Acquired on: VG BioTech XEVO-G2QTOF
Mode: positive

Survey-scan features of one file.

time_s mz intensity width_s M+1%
277 281.145 5.6e1 4 -
277 122.026 7.3e1 5 -
284 191.142 9.9e2 7 -
293 81.070 4.6e1 8 -
302 169.084 2.9e2 3 -
308 423.306 4.3e1 6 -
315 122.028 3.8e2 2 -
315 247.151 7.3e1 3 -
316 123.084 4.6e1 4 -
323 547.201 3.0e2 6 -
324 169.085 1.6e3 11 -
324 485.245 6.3e2 6 -
324 1122.516 3.6e2 5 -
324 397.133 1.2e2 8 -
325 583.221 9.3e2 6 -
325 1123.496 2.5e2 7 -
325 468.262 5.3e1 11 -
326 1121.496 5.4e2 7 -
326 1103.504 2.1e2 7 -
326 1205.466 1.0e2 7 -
326 1184.425 6.0e1 3 -
326 485.255 7.3e2 11 30
326 467.244 4.6e2 5 -
326 504.272 3.5e2 6 36
326 170.089 2.1e2 3 -
326 1205.433 9.2e1 5 -
326 1024.542 3.5e1 5 -
327 449.234 2.8e2 7 -
327 565.206 1.5e2 10 -
328 1085.467 2.0e2 5 62
328 317.176 2.0e2 7 -
334 123.081 2.6e2 5 -
348 469.258 1.1e3 3 -
348 487.269 7.3e2 6 33
348 513.199 6.7e1 4 -
348 169.085 1.5e3 8 18
348 1090.510 4.9e2 4 -
348 1171.460 4.3e2 4 -
348 531.211 3.1e2 6 23
348 735.311 1.3e2 4 -
348 1053.472 1.2e2 3 -
348 415.224 9.8e1 5 -
349 363.117 6.5e1 5 -
350 381.134 2.3e2 4 -
350 569.227 2.0e2 6 -
350 434.255 4.8e1 6 -
353 123.079 1.8e2 9 -
371 569.246 6.4e1 2 -
371 551.228 3.9e1 4 -
373 551.239 1.6e2 4 -
374 123.080 7.6e1 3 -
375 169.085 2.1e2 3 -
401 424.311 7.8e1 5 -
403 750.375 6.4e2 4 -
403 689.352 6.0e2 4 -
403 690.369 2.2e2 4 -
403 423.289 3.5e3 4 -
403 405.277 6.7e2 4 -
403 169.085 4.8e2 5 -
412 171.083 1.4e2 9 -
412 107.084 7.6e1 8 -
413 265.157 7.2e2 4 -
413 125.093 1.7e2 4 -
413 263.154 7.0e1 4 -
413 415.229 5.7e1 7 -
414 470.258 5.4e2 7 -
414 433.236 3.9e2 9 -
414 123.079 1.9e2 4 -
414 266.169 9.4e1 4 -
414 415.219 7.0e1 7 -
414 199.111 4.4e1 7 -
415 451.242 1.3e2 4 -
415 301.182 6.5e1 4 -
415 211.115 3.5e1 4 -
415 235.112 7.1e1 4 -
542 456.682 6.8e1 3 -
547 521.344 1.0e2 3 -
547 520.341 9.1e1 3 -
548 184.072 2.5e2 3 -
551 353.273 5.2e1 2 -
666 622.276 1.8e3 3 -
670 561.240 8.2e1 5 -
671 594.278 1.1e4 3 -
671 593.274 7.3e3 3 -
671 534.255 1.5e3 3 -
685 461.242 3.0e2 7 -
764 142.122 2.0e2 4 -
801 141.958 1.0e2 8 -
802 97.973 3.5e1 3 -
804 141.962 4.3e1 8 -
812 97.968 1.6e2 8 -
819 141.961 1.0e2 2 -
822 141.957 2.0e2 2 -
828 97.967 2.0e2 5 -
828 97.970 1.4e2 7 -
831 141.965 4.7e1 2 -
834 97.970 1.1e2 4 -
837 97.967 1.2e2 7 -
837 141.959 8.9e1 8 -
841 100.932 4.4e1 6 -
845 97.970 1.5e2 3 -
848 97.968 8.6e1 3 -
858 97.968 1.1e2 6 -
863 97.969 1.3e2 5 -
876 97.966 7.1e1 4 -
878 97.969 9.7e1 6 -
887 141.954 6.0e1 2 -
888 96.961 4.3e1 4 -
891 97.968 9.5e1 6 -
892 141.956 5.6e1 3 -
893 97.970 6.7e1 2 -
895 97.967 1.5e2 3 -
